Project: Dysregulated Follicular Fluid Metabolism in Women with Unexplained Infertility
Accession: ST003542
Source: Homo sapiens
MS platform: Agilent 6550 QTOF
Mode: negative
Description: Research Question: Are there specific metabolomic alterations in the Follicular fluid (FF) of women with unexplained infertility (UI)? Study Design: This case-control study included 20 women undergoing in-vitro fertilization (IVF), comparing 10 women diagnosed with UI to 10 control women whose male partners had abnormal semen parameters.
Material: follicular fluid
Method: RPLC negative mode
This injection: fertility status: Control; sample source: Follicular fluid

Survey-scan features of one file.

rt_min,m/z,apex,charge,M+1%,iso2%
4.04,200.9164,6.7e2,-,-,-
4.04,302.9812,6.4e2,-,-,-
4.04,204.8205,5.3e2,-,-,-
4.04,338.9996,5.1e2,-,-,-
4.04,292.0644,3.9e2,-,-,-
4.08,269.1388,2.8e3,-,-,-
4.08,152.8779,8.4e2,-,-,-
4.08,281.0956,5.8e2,-,-,-
4.08,386.9980,5.0e2,-,-,-
4.08,234.9962,3.8e2,-,-,-
4.12,198.9483,8.7e2,-,-,-
4.12,280.9790,8.5e2,-,-,-
4.12,282.9813,6.7e2,-,-,-
4.12,206.9828,6.4e2,-,-,-
4.12,422.9996,6.0e2,-,-,-
4.12,229.8691,5.7e2,-,-,-
4.12,194.9843,5.4e2,-,-,-
4.12,356.9855,4.8e2,-,-,-
4.12,378.9902,4.5e2,-,-,-
4.12,207.0006,4.0e2,-,-,-
4.12,126.9985,3.9e2,-,-,-
4.12,200.9912,3.0e2,-,-,-
4.15,187.0930,6.8e2,-,-,-
4.15,232.9189,4.7e2,-,-,-
4.15,183.0002,3.9e2,-,-,-
4.17,172.8359,3.2e3,-,-,-
4.17,166.8283,1.8e3,-,-,-
4.17,237.0844,1.0e3,-,-,-
4.17,288.9995,8.5e2,-,-,-
4.17,220.9805,8.2e2,-,-,-
4.17,214.9904,7.5e2,-,-,-
4.17,306.9912,7.4e2,-,-,-
4.17,284.9911,7.2e2,-,-,-
4.17,416.9940,6.8e2,-,-,-
4.17,308.9868,5.9e2,-,-,-
4.17,165.8344,5.4e2,-,-,-
4.17,171.0086,5.4e2,-,-,-
4.17,211.9980,5.1e2,-,-,-
4.17,190.9893,4.6e2,-,-,-
4.17,279.8485,4.3e2,-,-,-
